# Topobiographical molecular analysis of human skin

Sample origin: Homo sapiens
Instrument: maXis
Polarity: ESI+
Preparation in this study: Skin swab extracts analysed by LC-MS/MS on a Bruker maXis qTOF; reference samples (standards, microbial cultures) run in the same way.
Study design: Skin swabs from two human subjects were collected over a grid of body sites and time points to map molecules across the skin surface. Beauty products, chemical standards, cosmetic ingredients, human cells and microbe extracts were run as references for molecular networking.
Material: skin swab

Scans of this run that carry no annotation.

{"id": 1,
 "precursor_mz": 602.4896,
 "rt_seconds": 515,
 "peakList": {"141.1086": 67.8,"143.0839": 67.8,"147.1047": 71.4,"198.9879": 71.4,"215.1493": 71.4,"277.9902": 67.8,"331.1866": 60.7,"492.3307": 89.3,"583.4941": 100.0,"584.9069": 85.7,"587.5089": 46.4,"596.4796": 71.4,"599.4940": 75.0,"600.5508": 71.4}}

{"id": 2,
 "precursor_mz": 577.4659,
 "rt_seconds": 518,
 "peakList": {"115.1104": 19.7,"117.0916": 31.1,"173.1518": 50.0,"231.1901": 19.7,"233.1752": 30.3,"269.7234": 44.3,"269.8594": 20.5,"270.2285": 21.3,"327.7643": 22.1,"337.1115": 27.0,"463.3586": 18.9,"568.9316": 100.0,"569.4343": 80.4,"569.9431": 31.1,"571.9066": 27.0,"574.4854": 27.0,"574.8861": 21.3,"575.4181": 23.0}}

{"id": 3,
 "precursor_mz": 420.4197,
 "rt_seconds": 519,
 "peakList": {"105.0703": 6.6,"127.1473": 7.2,"133.0856": 24.2,"151.0967": 100.0,"184.8875": 6.1,"200.1450": 6.9,"225.1040": 6.1,"225.1726": 6.3,"253.2797": 8.3,"254.2926": 11.0,"269.8691": 6.6,"281.2615": 7.4,"337.8638": 7.2,"341.3387": 10.7,"401.2193": 9.1,"403.3775": 75.8,"404.3842": 19.3,"405.3827": 8.5}}

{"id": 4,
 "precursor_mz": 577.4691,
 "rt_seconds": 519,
 "peakList": {"115.1101": 36.4,"155.1055": 8.8,"173.1529": 33.7,"214.1558": 16.7,"231.2001": 11.6,"233.1741": 10.2,"269.7187": 8.8,"272.1924": 8.8,"298.7387": 15.0,"327.7711": 8.8,"347.2780": 13.9,"389.2595": 10.9,"568.9312": 100.0,"569.4382": 76.2,"569.9358": 27.2,"570.4462": 13.3,"571.4146": 21.4,"572.4123": 13.6}}

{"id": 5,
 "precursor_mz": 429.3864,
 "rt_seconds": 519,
 "peakList": {"105.0737": 30.9,"109.0978": 33.8,"117.0715": 32.4,"122.0671": 50.0,"129.0528": 29.4,"147.0468": 32.4,"171.1179": 33.8,"173.1394": 32.4,"175.1123": 32.4,"227.0681": 36.8,"233.1199": 47.1,"303.2760": 57.4,"395.3680": 35.3,"411.3593": 36.8,"426.3567": 82.4,"427.3025": 54.4,"427.3575": 100.0,"427.4103": 32.4}}

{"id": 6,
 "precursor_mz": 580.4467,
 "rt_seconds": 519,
 "peakList": {"115.1104": 30.2,"117.0912": 15.1,"173.1549": 36.4,"175.0202": 15.4,"176.1372": 16.2,"231.1959": 29.8,"243.1809": 19.5,"269.7224": 23.5,"289.2389": 17.3,"356.7785": 14.7,"568.9329": 72.1,"569.4388": 69.1,"569.9342": 33.1,"571.4119": 21.3,"571.9086": 24.3,"577.4468": 100.0,"577.9510": 71.0,"578.4545": 59.9}}

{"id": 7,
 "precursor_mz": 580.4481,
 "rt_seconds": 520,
 "peakList": {"115.1115": 20.3,"117.0900": 19.8,"173.1527": 49.8,"214.1524": 14.4,"231.1961": 22.7,"233.1725": 18.5,"243.1756": 16.1,"289.2330": 10.4,"301.2204": 11.5,"327.7583": 10.9,"568.9332": 57.8,"569.4359": 76.6,"569.9368": 21.3,"571.4166": 21.6,"571.9178": 17.2,"577.4476": 82.1,"577.9495": 100.0,"578.4496": 86.9}}

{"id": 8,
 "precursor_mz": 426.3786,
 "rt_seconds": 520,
 "peakList": {"107.9669": 100.0,"131.0874": 95.9,"132.1051": 75.0,"163.1480": 83.4,"173.1761": 87.5,"222.1548": 87.5,"227.1851": 91.7,"237.2614": 79.2,"354.3408": 79.2,"395.3472": 87.5,"397.0726": 95.9,"423.2825": 91.7,"423.3684": 87.5,"424.3669": 70.9}}

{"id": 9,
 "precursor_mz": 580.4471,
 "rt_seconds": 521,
 "peakList": {"115.1108": 14.1,"173.1537": 36.2,"214.1555": 11.6,"231.1964": 12.2,"233.1755": 10.1,"269.7214": 15.9,"272.1974": 14.2,"289.2433": 7.8,"298.7393": 7.8,"568.9332": 40.8,"569.4351": 45.4,"569.9384": 20.9,"570.4432": 12.9,"571.4119": 32.8,"571.9070": 8.7,"577.4452": 94.7,"577.9508": 100.0,"578.4501": 50.9}}

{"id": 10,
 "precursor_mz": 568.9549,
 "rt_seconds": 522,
 "peakList": {"115.1122": 29.3,"117.0922": 26.4,"173.1528": 100.0,"175.1362": 20.1,"214.1563": 24.5,"231.1967": 38.2,"233.1761": 30.9,"241.2012": 37.6,"243.1783": 28.3,"269.7201": 46.8,"270.2260": 24.8,"289.2341": 20.1,"298.7392": 32.2,"301.2142": 14.3,"327.7617": 19.4,"552.4971": 32.5,"553.4939": 16.6,"565.4072": 14.0}}

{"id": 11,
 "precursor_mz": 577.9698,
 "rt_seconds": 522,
 "peakList": {"115.1111": 36.8,"117.0906": 32.9,"173.1536": 62.8,"175.1281": 24.4,"231.1942": 38.4,"233.1734": 13.6,"243.1764": 16.2,"250.1980": 15.6,"269.7163": 19.5,"272.1962": 13.6,"327.7629": 18.5,"568.9346": 100.0,"569.4355": 86.8,"569.9404": 22.2,"570.4369": 18.9,"571.4099": 51.5,"571.9117": 37.6,"572.4162": 14.8}}

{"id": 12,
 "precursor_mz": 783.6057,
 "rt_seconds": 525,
 "peakList": {"115.1110": 13.8,"173.1521": 14.6,"175.1333": 13.4,"227.1309": 9.7,"233.1806": 23.9,"255.2317": 11.3,"365.0680": 10.9,"365.1351": 25.1,"366.1415": 23.9,"772.0073": 9.7,"772.5798": 14.2,"773.1070": 10.9,"774.4841": 10.1,"779.4996": 9.7,"780.5905": 49.8,"781.0936": 100.0,"781.5873": 38.1,"782.0970": 27.5}}

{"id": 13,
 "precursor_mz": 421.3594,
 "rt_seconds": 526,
 "peakList": {"93.0308": 8.7,"111.0816": 10.7,"127.1483": 23.0,"149.0239": 43.7,"150.0272": 13.5,"168.0360": 12.7,"184.1232": 9.5,"188.1130": 9.9,"189.1601": 14.3,"191.1796": 17.1,"217.1591": 100.0,"217.1964": 9.9,"218.1573": 18.7,"231.1683": 12.7,"244.1738": 9.1,"285.0016": 9.1,"359.9427": 9.1,"403.3390": 19.0}}

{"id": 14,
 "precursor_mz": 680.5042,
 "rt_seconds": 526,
 "peakList": {"147.1191": 6.6,"251.0474": 9.1,"307.1144": 5.8,"327.0782": 32.7,"328.0841": 7.5,"365.1378": 9.7,"383.1403": 52.4,"384.1416": 25.5,"439.2022": 51.8,"440.2041": 12.6,"495.2629": 23.0,"496.2684": 9.1,"551.3228": 6.6,"607.3960": 21.1,"663.4547": 100.0,"664.4586": 39.7,"665.4665": 18.4,"678.4436": 6.0}}

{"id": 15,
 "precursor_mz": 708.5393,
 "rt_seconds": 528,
 "peakList": {"177.0171": 12.4,"225.1131": 13.4,"251.0466": 19.1,"325.1263": 12.4,"327.0777": 41.2,"361.6876": 17.0,"365.1408": 23.2,"383.1393": 100.0,"384.1462": 55.2,"439.2028": 74.2,"440.2047": 43.3,"495.2662": 69.1,"496.2738": 21.1,"497.2731": 12.4,"539.3941": 14.4,"663.4530": 91.3,"664.4624": 40.2,"665.4636": 30.9}}

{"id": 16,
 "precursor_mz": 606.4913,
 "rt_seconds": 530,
 "peakList": {"115.1098": 24.7,"117.0921": 31.2,"173.1541": 50.0,"175.1328": 19.4,"214.1587": 17.7,"269.7156": 23.5,"270.7091": 17.7,"327.7672": 15.3,"473.3751": 16.5,"560.9046": 15.3,"597.9547": 100.0,"598.4562": 48.8,"598.9599": 22.9,"599.4550": 20.0,"600.4370": 22.9,"603.3505": 25.3,"603.4089": 22.4,"603.4492": 16.5}}

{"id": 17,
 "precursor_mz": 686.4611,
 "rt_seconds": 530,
 "peakList": {"101.9686": 40.7,"251.1667": 32.2,"293.3216": 45.8,"309.2814": 37.3,"316.7242": 39.0,"344.8946": 33.9,"363.0234": 33.9,"384.1685": 35.6,"394.2211": 35.6,"395.3707": 33.9,"413.2344": 35.6,"610.3910": 45.8,"640.3771": 33.9,"653.5453": 40.7,"665.4792": 55.9,"666.4671": 100.0,"682.5155": 50.9,"684.2150": 40.7}}

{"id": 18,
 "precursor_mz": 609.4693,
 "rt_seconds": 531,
 "peakList": {"117.0905": 13.8,"173.1542": 18.2,"231.1927": 9.2,"269.7209": 10.7,"423.3627": 75.3,"424.3671": 15.7,"425.3697": 10.9,"577.4876": 17.9,"597.9560": 21.3,"598.4606": 24.2,"598.9548": 12.4,"599.4581": 12.4,"600.4373": 11.9,"600.9291": 10.2,"606.4679": 93.7,"606.9681": 100.0,"607.4713": 51.8,"607.9688": 15.7}}

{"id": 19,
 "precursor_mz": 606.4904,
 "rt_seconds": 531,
 "peakList": {"115.1102": 25.1,"117.0910": 22.3,"173.1521": 45.4,"231.1964": 14.5,"241.2005": 12.0,"269.7218": 11.8,"272.1967": 16.3,"295.1906": 9.8,"298.7408": 10.3,"299.2366": 10.0,"423.3602": 13.8,"597.9551": 100.0,"598.4565": 63.1,"598.9608": 41.9,"599.4556": 15.0,"599.9563": 12.3,"600.4367": 23.6,"604.3509": 10.5}}

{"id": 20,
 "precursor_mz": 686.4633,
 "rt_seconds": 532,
 "peakList": {"141.1120": 65.6,"163.1149": 62.5,"167.9210": 65.6,"251.1006": 62.5,"255.1590": 65.6,"267.1521": 62.5,"284.2838": 68.8,"340.3095": 62.5,"362.2133": 62.5,"367.1681": 62.5,"377.3176": 65.6,"383.1392": 87.5,"386.1469": 65.6,"424.3753": 62.5,"441.2916": 62.5,"485.3938": 65.6,"665.4921": 100.0,"668.2861": 65.6}}

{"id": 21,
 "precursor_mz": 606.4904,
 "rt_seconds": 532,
 "peakList": {"115.1130": 22.3,"117.0905": 14.6,"173.1537": 39.0,"175.1337": 6.4,"231.1939": 15.0,"243.1809": 9.5,"269.7210": 14.6,"291.2144": 7.8,"298.7431": 14.2,"327.7604": 10.2,"347.2747": 7.4,"597.9537": 100.0,"598.4547": 51.0,"598.9565": 21.0,"599.4445": 8.9,"600.4308": 15.0,"600.9383": 15.8,"601.4363": 7.1}}

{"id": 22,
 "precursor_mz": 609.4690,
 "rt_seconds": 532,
 "peakList": {"115.1122": 7.8,"117.0921": 7.0,"173.1528": 21.0,"175.1335": 5.5,"231.1933": 8.5,"233.1743": 5.1,"269.7231": 8.4,"289.2361": 5.4,"298.7379": 7.6,"423.3629": 7.5,"597.9532": 35.6,"598.4572": 28.8,"598.9565": 15.0,"600.4333": 7.5,"600.9345": 14.7,"606.4681": 70.9,"606.9690": 100.0,"607.4719": 42.0}}

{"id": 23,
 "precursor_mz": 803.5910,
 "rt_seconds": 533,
 "peakList": {"107.9690": 7.0,"112.0858": 17.1,"113.0890": 13.0,"131.0686": 8.4,"140.0112": 7.7,"141.1130": 100.0,"171.1154": 7.7,"238.1197": 8.0,"305.7185": 8.0,"364.8518": 7.0,"417.3072": 7.4,"441.2189": 11.4,"495.2618": 21.7,"496.2627": 9.7,"622.5518": 8.0,"641.5553": 13.0,"685.4538": 7.4,"734.5261": 10.0}}

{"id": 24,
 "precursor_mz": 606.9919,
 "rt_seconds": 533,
 "peakList": {"115.1124": 34.8,"117.0908": 15.5,"173.1521": 43.7,"231.1954": 14.4,"233.1755": 14.4,"241.1986": 10.6,"269.7201": 25.2,"289.2346": 11.1,"298.7451": 13.4,"369.2603": 12.4,"371.2434": 11.4,"386.3084": 10.2,"597.9536": 100.0,"598.4598": 86.5,"598.9584": 30.2,"599.4559": 24.3,"600.4358": 18.2,"601.4387": 16.5}}

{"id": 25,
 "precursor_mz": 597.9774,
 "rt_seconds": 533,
 "peakList": {"115.1124": 42.5,"117.0904": 18.1,"141.1130": 41.6,"173.1540": 100.0,"175.1327": 32.1,"231.1940": 32.6,"233.1736": 57.5,"241.1980": 33.9,"269.7172": 29.4,"289.2386": 42.1,"298.7398": 33.0,"301.2180": 18.6,"301.7271": 15.8,"305.2123": 16.3,"317.1741": 20.8,"327.7644": 19.9,"347.2780": 33.0,"405.3158": 19.9}}

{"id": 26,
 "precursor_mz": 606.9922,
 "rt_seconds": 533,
 "peakList": {"115.1112": 19.5,"117.0909": 15.7,"173.1542": 39.5,"175.1306": 8.9,"231.1938": 15.0,"269.7182": 13.2,"270.2257": 7.0,"272.1952": 8.8,"298.7398": 12.2,"327.7619": 12.1,"385.7939": 9.1,"463.3692": 5.5,"597.9553": 100.0,"598.4581": 48.2,"598.9588": 25.7,"599.4648": 7.5,"600.4315": 21.3,"600.9382": 19.1}}

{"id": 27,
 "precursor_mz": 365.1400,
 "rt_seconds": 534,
 "peakList": {"145.0574": 4.0,"157.0080": 3.8,"226.9527": 4.6,"243.0978": 3.2,"365.1358": 100.0}}

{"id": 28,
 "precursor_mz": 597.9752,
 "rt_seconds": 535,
 "peakList": {"112.0882": 21.2,"115.1113": 59.6,"141.1142": 19.7,"173.1518": 100.0,"174.1560": 16.3,"214.1547": 18.7,"231.1941": 31.3,"233.1741": 22.1,"243.1764": 17.8,"269.7183": 71.1,"291.2135": 23.1,"298.7405": 77.9,"299.7375": 19.2,"301.2215": 16.3,"327.7602": 30.8,"328.2616": 20.7,"589.9539": 22.1,"595.4426": 17.3}}

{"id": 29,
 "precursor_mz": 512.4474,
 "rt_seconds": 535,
 "peakList": {"99.0433": 12.9,"119.0872": 8.2,"133.0861": 7.9,"133.1017": 7.9,"147.1185": 12.1,"175.1087": 13.2,"177.0966": 8.2,"193.1266": 46.8,"195.1376": 15.4,"211.1340": 100.0,"212.1352": 26.1,"213.1388": 8.2,"267.1652": 10.0,"277.9172": 8.6,"285.8011": 8.2,"377.2250": 7.9,"451.8459": 7.9,"479.4202": 8.9}}

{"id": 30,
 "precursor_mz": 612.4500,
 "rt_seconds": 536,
 "peakList": {"115.1114": 4.4,"173.1534": 18.6,"185.1309": 5.3,"201.1223": 4.4,"272.1921": 4.4,"289.2567": 6.0,"309.2757": 5.4,"517.6974": 5.1,"591.4258": 4.9,"600.4288": 7.4,"600.9341": 10.7,"601.4313": 8.1,"605.7687": 4.7,"606.3381": 4.7,"608.9464": 100.0,"609.4468": 83.7,"609.9460": 57.8,"610.4512": 20.8}}

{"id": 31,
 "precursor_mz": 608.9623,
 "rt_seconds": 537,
 "peakList": {"115.1122": 14.0,"117.0906": 8.8,"173.1514": 23.1,"175.1330": 4.6,"231.1967": 5.7,"233.1758": 4.4,"243.1776": 4.4,"269.7174": 8.4,"298.7375": 7.2,"597.9546": 30.9,"598.4581": 33.3,"598.9600": 14.3,"599.4650": 6.6,"600.4391": 7.4,"600.9339": 7.6,"605.4626": 4.2,"606.4681": 100.0,"606.9692": 91.2}}

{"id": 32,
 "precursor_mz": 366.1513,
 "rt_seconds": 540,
 "peakList": {"110.0676": 60.0,"141.1144": 87.5,"142.1294": 57.5,"151.1006": 55.0,"214.9713": 100.0,"302.1000": 55.0,"364.1646": 47.5}}

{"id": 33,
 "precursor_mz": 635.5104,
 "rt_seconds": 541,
 "peakList": {"115.1143": 33.6,"117.0925": 37.0,"173.1553": 34.4,"174.1560": 20.2,"191.1741": 28.6,"283.2603": 100.0,"356.7738": 22.7,"386.3149": 21.9,"401.2752": 20.2,"626.9777": 71.4,"627.4857": 56.3,"627.9743": 39.5,"628.4634": 21.0,"632.4995": 25.2,"632.5623": 21.0,"633.4565": 37.8,"633.4741": 27.7,"633.5229": 26.9}}

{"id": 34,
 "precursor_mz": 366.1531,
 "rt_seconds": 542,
 "peakList": {"113.0960": 100.0,"129.9896": 86.3,"243.0956": 81.8}}

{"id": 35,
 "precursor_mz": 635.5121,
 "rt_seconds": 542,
 "peakList": {"115.1126": 14.8,"117.0900": 17.4,"158.1286": 11.7,"165.0914": 10.9,"173.1536": 65.2,"174.1564": 15.2,"175.1321": 13.9,"232.2014": 15.2,"284.2627": 14.8,"299.2387": 12.2,"388.7886": 12.2,"617.4764": 16.5,"626.9771": 100.0,"627.4769": 40.4,"627.9845": 16.1,"629.4615": 16.5,"633.0929": 11.3,"633.4300": 30.4}}

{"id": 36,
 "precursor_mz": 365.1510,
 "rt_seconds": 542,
 "peakList": {"127.1484": 79.3,"158.9637": 69.0,"184.8939": 65.5,"193.2386": 72.4,"243.1052": 100.0,"291.0957": 75.9,"363.2168": 65.5}}

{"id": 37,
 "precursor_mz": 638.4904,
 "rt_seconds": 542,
 "peakList": {"97.0975": 9.0,"115.1117": 15.6,"117.0916": 16.8,"173.1524": 15.4,"174.1568": 9.0,"211.0983": 7.6,"243.1746": 7.8,"301.2183": 10.2,"385.7954": 9.5,"598.4575": 7.1,"600.3510": 7.6,"626.9738": 18.5,"627.4728": 14.0,"627.9734": 8.3,"629.9509": 10.2,"635.4877": 100.0,"635.9910": 96.5,"636.4944": 60.4}}

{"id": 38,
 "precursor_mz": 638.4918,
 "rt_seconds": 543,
 "peakList": {"115.1114": 10.8,"117.0923": 9.6,"173.1532": 20.3,"175.1306": 6.2,"231.1932": 7.3,"233.1762": 5.7,"269.7181": 6.8,"289.2370": 5.3,"298.7366": 6.0,"626.9736": 24.1,"627.4740": 20.7,"627.9825": 6.4,"628.4822": 6.3,"629.4489": 9.7,"635.4894": 100.0,"635.9908": 96.1,"636.4908": 37.1,"636.9898": 22.2}}

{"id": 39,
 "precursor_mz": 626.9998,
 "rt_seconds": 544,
 "peakList": {"173.1554": 100.0,"175.1338": 27.4,"214.1581": 19.0,"231.1959": 38.5,"233.1765": 36.3,"269.7209": 18.6,"270.2221": 16.8,"272.7004": 18.6,"289.2340": 24.3,"298.7400": 34.5,"299.2461": 18.1,"327.7652": 24.3,"328.2610": 24.8,"356.7787": 15.0,"415.3277": 25.7,"424.3567": 17.7,"625.1267": 20.8,"625.4890": 23.4}}

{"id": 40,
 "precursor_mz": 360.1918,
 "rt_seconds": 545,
 "peakList": {"105.0339": 27.8,"137.1396": 5.0,"163.0753": 100.0,"164.0805": 10.5,"192.9403": 6.0,"225.1907": 5.0,"233.0299": 6.0}}

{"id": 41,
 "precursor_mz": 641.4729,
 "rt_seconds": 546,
 "peakList": {"115.1089": 4.2,"173.1537": 9.7,"243.1756": 6.1,"272.1924": 4.4,"629.4534": 6.4,"629.9528": 6.1,"637.9669": 75.2,"638.4692": 100.0,"638.9694": 34.7,"639.4715": 19.9,"639.9647": 7.4}}

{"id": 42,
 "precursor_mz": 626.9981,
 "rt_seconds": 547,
 "peakList": {"115.1122": 62.0,"117.0912": 45.9,"173.1526": 100.0,"174.1545": 21.9,"175.1323": 22.7,"231.1961": 60.7,"233.1731": 62.0,"241.2001": 34.3,"243.1767": 35.9,"251.1869": 21.1,"269.7186": 35.9,"272.1984": 29.3,"289.2330": 35.9,"291.2173": 19.4,"298.7402": 53.7,"327.7600": 45.0,"356.7869": 23.1,"608.5611": 29.7}}

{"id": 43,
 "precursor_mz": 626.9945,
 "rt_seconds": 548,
 "peakList": {"115.1114": 24.4,"117.0931": 36.2,"173.1544": 100.0,"175.1372": 16.3,"231.1943": 44.8,"233.1771": 30.3,"261.2001": 17.6,"269.7183": 40.7,"272.1957": 22.2,"290.2372": 18.6,"291.2191": 15.4,"298.7406": 40.3,"299.2412": 21.7,"327.7606": 24.9,"347.2784": 23.1,"373.1931": 15.4,"624.7897": 16.7,"625.4614": 22.6}}

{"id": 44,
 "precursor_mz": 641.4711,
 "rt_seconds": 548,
 "peakList": {"117.0888": 5.0,"173.1549": 4.7,"214.1535": 7.8,"231.1967": 9.4,"272.2053": 5.6,"371.2468": 4.7,"629.4565": 9.0,"629.9574": 10.9,"630.4553": 5.5,"637.9655": 85.5,"638.4685": 100.0,"638.9708": 43.8,"639.4703": 15.0}}

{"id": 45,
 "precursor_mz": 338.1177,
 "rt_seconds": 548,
 "peakList": {"109.0979": 87.0,"165.9253": 100.0}}

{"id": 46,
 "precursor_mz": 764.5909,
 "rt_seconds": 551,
 "peakList": {"107.9650": 44.2,"129.9898": 40.4,"185.8866": 40.4,"233.1241": 38.5,"233.1744": 76.9,"243.1842": 42.3,"251.1797": 46.1,"283.2652": 94.2,"330.2335": 40.4,"337.8716": 44.2,"406.3176": 44.2,"408.9388": 40.4,"454.7630": 48.1,"505.3192": 51.9,"603.5174": 53.8,"761.4857": 51.9,"761.5500": 100.0,"762.0918": 40.4}}

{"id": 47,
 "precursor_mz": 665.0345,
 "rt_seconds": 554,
 "peakList": {"115.1125": 42.0,"117.0916": 51.4,"173.1535": 100.0,"175.1304": 27.5,"233.1739": 30.4,"269.7186": 24.6,"283.2555": 25.4,"289.2383": 23.9,"291.2311": 26.8,"347.2727": 18.8,"454.7578": 18.8,"655.9965": 79.0,"656.4974": 75.3,"656.9943": 36.2,"657.4952": 19.6,"658.4656": 24.6,"658.9882": 49.3,"659.9722": 25.4}}

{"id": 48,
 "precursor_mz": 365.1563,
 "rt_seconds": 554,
 "peakList": {"107.9668": 63.3,"141.1124": 80.0,"204.0793": 63.3,"243.0931": 100.0,"326.8813": 73.3}}

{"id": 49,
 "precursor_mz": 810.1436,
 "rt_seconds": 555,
 "peakList": {"99.0783": 18.7,"115.1100": 29.9,"117.0924": 41.1,"173.1529": 100.0,"232.2006": 31.8,"255.2350": 20.6,"283.2610": 58.9,"284.2636": 28.0,"331.1946": 22.4,"334.3281": 20.6,"365.1335": 51.4,"386.3068": 20.6,"397.2981": 20.6,"487.3412": 22.4,"645.3674": 19.6,"669.9880": 20.6,"801.6006": 22.4,"807.9507": 29.9}}

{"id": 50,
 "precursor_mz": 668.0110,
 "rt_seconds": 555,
 "peakList": {"115.1114": 13.1,"117.0897": 6.8,"159.1392": 4.8,"173.1520": 13.2,"231.1958": 10.1,"269.7177": 6.3,"371.2421": 4.3,"563.3713": 6.5,"655.9960": 9.5,"656.4935": 10.3,"656.9968": 10.4,"658.4725": 8.6,"658.9642": 5.5,"659.4814": 7.4,"664.5089": 82.4,"665.0094": 100.0,"665.5145": 43.0,"666.0136": 12.6}}

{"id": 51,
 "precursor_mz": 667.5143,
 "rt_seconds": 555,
 "peakList": {"115.1121": 9.9,"117.0907": 7.7,"173.1521": 11.1,"231.1946": 4.9,"233.1721": 5.5,"655.9968": 9.2,"656.4994": 13.1,"656.9971": 6.1,"664.5100": 94.4,"665.0108": 100.0,"665.5132": 39.2,"666.0142": 11.2}}

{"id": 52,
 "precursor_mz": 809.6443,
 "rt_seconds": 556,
 "peakList": {"115.0688": 16.3,"117.0906": 27.7,"173.1579": 15.6,"175.1329": 29.8,"227.1311": 15.6,"231.1945": 41.1,"235.1622": 19.1,"241.1358": 15.6,"283.2648": 100.0,"365.1399": 19.9,"366.1411": 20.6,"415.2506": 17.7,"570.4664": 18.4,"739.5000": 16.3,"801.5856": 17.0,"804.5891": 17.0,"805.5553": 19.1,"806.8747": 17.7}}

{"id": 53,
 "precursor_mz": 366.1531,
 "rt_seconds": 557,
 "peakList": {"139.9149": 55.9,"151.0983": 58.8,"181.9500": 58.8,"223.1309": 64.7,"243.0984": 100.0,"252.1795": 55.9,"304.2431": 58.8,"318.9115": 55.9,"347.3067": 55.9}}

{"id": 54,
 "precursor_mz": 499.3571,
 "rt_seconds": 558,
 "peakList": {"107.9607": 48.7,"123.9414": 48.7,"157.0952": 48.7,"175.0172": 41.0,"176.0740": 69.2,"178.8789": 53.8,"193.0286": 74.4,"197.1580": 56.4,"215.2047": 53.8,"247.2062": 74.4,"269.8660": 100.0,"283.1754": 51.3,"360.8563": 48.7,"397.3976": 48.7,"481.2853": 56.4,"483.4030": 79.5,"496.3796": 76.9}}

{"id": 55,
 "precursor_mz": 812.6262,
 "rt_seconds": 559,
 "peakList": {"115.1109": 13.0,"117.0913": 22.7,"173.1547": 23.5,"175.1346": 9.5,"185.1318": 10.8,"231.1906": 12.7,"233.1724": 11.1,"283.2598": 17.6,"284.2617": 8.9,"309.2769": 8.4,"365.1332": 11.6,"465.3594": 9.5,"471.3531": 7.8,"809.5123": 8.6,"809.6145": 80.0,"810.1132": 100.0,"810.6166": 64.6,"811.1245": 37.3}}

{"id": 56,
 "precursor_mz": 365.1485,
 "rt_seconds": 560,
 "peakList": {"106.0338": 100.0,"141.1187": 85.7,"141.1664": 71.4,"151.1007": 71.4,"165.0808": 71.4,"192.9446": 85.7,"243.0988": 46.4,"325.8796": 67.8}}

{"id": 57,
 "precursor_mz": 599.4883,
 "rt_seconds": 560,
 "peakList": {"91.0529": 8.2,"99.0824": 9.4,"141.0955": 10.2,"145.1053": 9.4,"147.1144": 8.6,"169.1032": 8.6,"183.0996": 8.6,"191.1797": 8.6,"192.0714": 9.0,"195.0995": 16.1,"215.1814": 9.0,"295.1874": 45.5,"296.1901": 13.3,"297.2405": 8.6,"316.2895": 11.0,"317.1760": 12.2,"411.3632": 100.0,"412.3637": 50.6}}

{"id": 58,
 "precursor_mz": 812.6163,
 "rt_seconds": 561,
 "peakList": {"115.1104": 15.9,"117.0917": 12.6,"173.1534": 33.0,"175.1325": 10.8,"231.1952": 15.0,"233.1761": 12.0,"283.2685": 16.2,"284.2649": 11.7,"291.2179": 12.3,"337.1046": 9.9,"499.3852": 9.3,"801.1074": 9.3,"808.6795": 9.6,"808.7199": 9.3,"809.6185": 79.3,"809.6986": 10.2,"810.1174": 100.0,"810.6143": 58.0}}

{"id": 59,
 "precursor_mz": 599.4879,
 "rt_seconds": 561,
 "peakList": {"133.0973": 6.6,"153.0941": 7.6,"167.1131": 7.0,"195.1035": 11.6,"226.8137": 7.3,"261.1068": 8.0,"277.2151": 7.3,"282.2896": 9.3,"296.1883": 7.3,"315.2825": 9.0,"359.7619": 7.6,"378.7752": 7.0,"411.3595": 100.0,"412.3643": 42.8,"413.3715": 9.0,"463.1320": 8.3,"512.8776": 8.0,"583.5182": 7.0}}

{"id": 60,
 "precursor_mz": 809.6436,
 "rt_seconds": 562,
 "peakList": {"115.0795": 13.1,"115.1119": 38.5,"116.1162": 12.2,"117.0894": 18.3,"173.1535": 47.4,"174.1567": 15.5,"175.1314": 11.7,"231.1975": 16.9,"233.1716": 19.7,"234.1724": 14.6,"282.9581": 14.1,"283.2598": 60.1,"349.2247": 12.7,"357.2849": 11.7,"365.1350": 100.0,"366.1323": 15.0,"469.3207": 13.1,"545.3674": 11.7}}

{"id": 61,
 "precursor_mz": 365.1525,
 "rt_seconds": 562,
 "peakList": {"141.1178": 88.5,"149.0184": 76.9,"151.0982": 73.1,"169.9963": 88.5,"174.9651": 76.9,"243.1005": 61.6,"314.1961": 84.6,"351.2302": 73.1,"363.2851": 100.0}}

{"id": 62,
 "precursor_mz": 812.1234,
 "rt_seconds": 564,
 "peakList": {"115.1127": 25.4,"117.0915": 15.8,"123.9392": 8.2,"233.1759": 11.9,"283.2604": 18.4,"284.2632": 12.4,"307.7452": 7.9,"365.1356": 100.0,"365.1866": 9.9,"366.1414": 48.3,"367.1424": 9.6,"598.4674": 7.9,"808.6871": 8.5,"809.6124": 68.4,"809.6868": 24.3,"810.1133": 84.2,"810.5420": 9.3,"810.6208": 48.3}}

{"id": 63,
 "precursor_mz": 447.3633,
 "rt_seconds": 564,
 "peakList": {"82.0301": 9.4,"107.9690": 16.3,"109.9655": 8.9,"121.0268": 17.1,"149.0238": 100.0,"150.0276": 22.8,"157.1052": 10.6,"160.1199": 7.7,"167.0347": 35.4,"168.0365": 14.2,"181.0526": 9.8,"205.1062": 9.4,"225.2205": 7.7,"294.9346": 7.7,"310.2734": 11.4,"365.1380": 12.6,"433.3510": 11.0,"445.3408": 6.5}}

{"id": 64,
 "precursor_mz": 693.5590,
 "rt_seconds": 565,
 "peakList": {"115.0795": 35.4,"133.0908": 28.0,"147.0493": 28.0,"197.1915": 28.0,"233.1738": 100.0,"255.2288": 80.5,"285.1764": 28.0,"289.2298": 30.5,"298.7300": 26.8,"301.7927": 30.5,"309.2817": 26.8,"417.8152": 36.6,"526.7239": 37.8,"675.3620": 31.7,"685.0198": 48.8,"685.5267": 65.8,"691.5178": 67.1,"691.6362": 28.0}}

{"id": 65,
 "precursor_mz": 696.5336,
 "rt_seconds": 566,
 "peakList": {"115.1136": 22.0,"173.1512": 12.1,"218.0696": 9.2,"231.2024": 9.6,"255.2290": 12.1,"417.2424": 8.9,"544.3325": 10.6,"670.8795": 8.5,"680.2172": 8.5,"685.5221": 11.0,"686.0111": 13.1,"686.0475": 9.9,"687.4926": 8.5,"693.5316": 66.6,"694.0362": 100.0,"694.1415": 13.5,"694.5354": 64.2,"695.0230": 20.6}}

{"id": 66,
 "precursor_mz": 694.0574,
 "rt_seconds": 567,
 "peakList": {"117.0936": 42.4,"173.1554": 80.5,"174.1546": 24.6,"175.1318": 46.6,"233.1747": 42.4,"255.2318": 34.7,"360.8524": 29.7,"365.9504": 24.6,"445.3153": 26.3,"685.0202": 100.0,"685.5136": 71.2,"686.0199": 41.5,"686.5218": 38.1,"687.9897": 27.1,"691.0161": 47.5,"691.4482": 28.8,"691.4972": 25.4,"691.5381": 33.1}}

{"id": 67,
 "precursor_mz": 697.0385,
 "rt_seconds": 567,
 "peakList": {"115.1144": 8.5,"117.0891": 8.3,"173.1531": 14.2,"233.1762": 14.8,"234.1824": 6.7,"309.2832": 5.3,"563.3721": 5.5,"685.0170": 6.5,"685.5164": 7.9,"686.0246": 6.9,"687.5037": 12.4,"688.0001": 9.8,"693.5300": 67.1,"694.0340": 100.0,"694.5342": 53.7,"695.0268": 20.5,"695.1389": 8.5,"695.5325": 6.9}}

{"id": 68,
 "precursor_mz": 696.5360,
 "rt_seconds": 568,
 "peakList": {"115.1101": 9.1,"117.0899": 7.9,"173.1530": 22.3,"175.1328": 4.4,"231.1951": 5.4,"233.1746": 4.9,"269.7264": 4.1,"289.2354": 5.1,"327.7604": 4.0,"328.2709": 4.1,"685.0201": 12.4,"685.5253": 8.0,"686.0203": 7.1,"686.5208": 4.0,"687.4940": 6.0,"693.5314": 94.0,"694.0329": 100.0,"694.5363": 42.6}}

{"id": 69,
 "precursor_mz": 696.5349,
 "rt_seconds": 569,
 "peakList": {"115.1122": 13.4,"117.0904": 10.0,"173.1531": 12.0,"175.1329": 4.3,"269.7179": 4.2,"298.7431": 4.3,"685.0197": 5.9,"685.5229": 11.4,"693.5316": 94.1,"694.0344": 100.0,"694.5342": 44.1,"695.0331": 23.5}}

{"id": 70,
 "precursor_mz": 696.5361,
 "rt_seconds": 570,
 "peakList": {"115.1114": 8.9,"173.1535": 11.5,"685.0193": 8.3,"685.5167": 6.3,"693.5319": 97.2,"694.0338": 100.0,"694.5349": 31.0}}

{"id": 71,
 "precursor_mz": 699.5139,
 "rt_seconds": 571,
 "peakList": {"173.1534": 7.3,"687.9986": 4.9,"696.0098": 85.9,"696.5117": 100.0,"697.0104": 57.2,"697.5101": 20.8}}

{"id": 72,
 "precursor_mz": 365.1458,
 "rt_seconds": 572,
 "peakList": {"129.9887": 51.4,"149.0209": 59.5,"151.0983": 62.2,"179.0918": 64.9,"184.8796": 54.1,"192.9432": 100.0,"243.0966": 51.4,"345.2866": 54.1,"347.2743": 78.4,"363.1716": 81.1,"363.2305": 40.5}}

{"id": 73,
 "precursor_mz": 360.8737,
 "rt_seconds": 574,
 "peakList": {"105.0341": 23.6,"107.9669": 15.3,"109.0647": 6.4,"123.9437": 6.7,"163.0762": 100.0,"164.0782": 15.3,"165.0841": 6.7,"190.9039": 7.6,"192.9359": 5.7,"192.9625": 6.4,"270.8698": 6.4,"275.8895": 7.6,"277.9308": 7.3,"343.1538": 15.6,"344.1519": 10.2}}

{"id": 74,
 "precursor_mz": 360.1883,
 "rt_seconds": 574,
 "peakList": {"105.0339": 32.3,"107.9676": 14.4,"149.0231": 6.4,"163.0745": 100.0,"164.0780": 16.0,"190.9020": 7.0}}
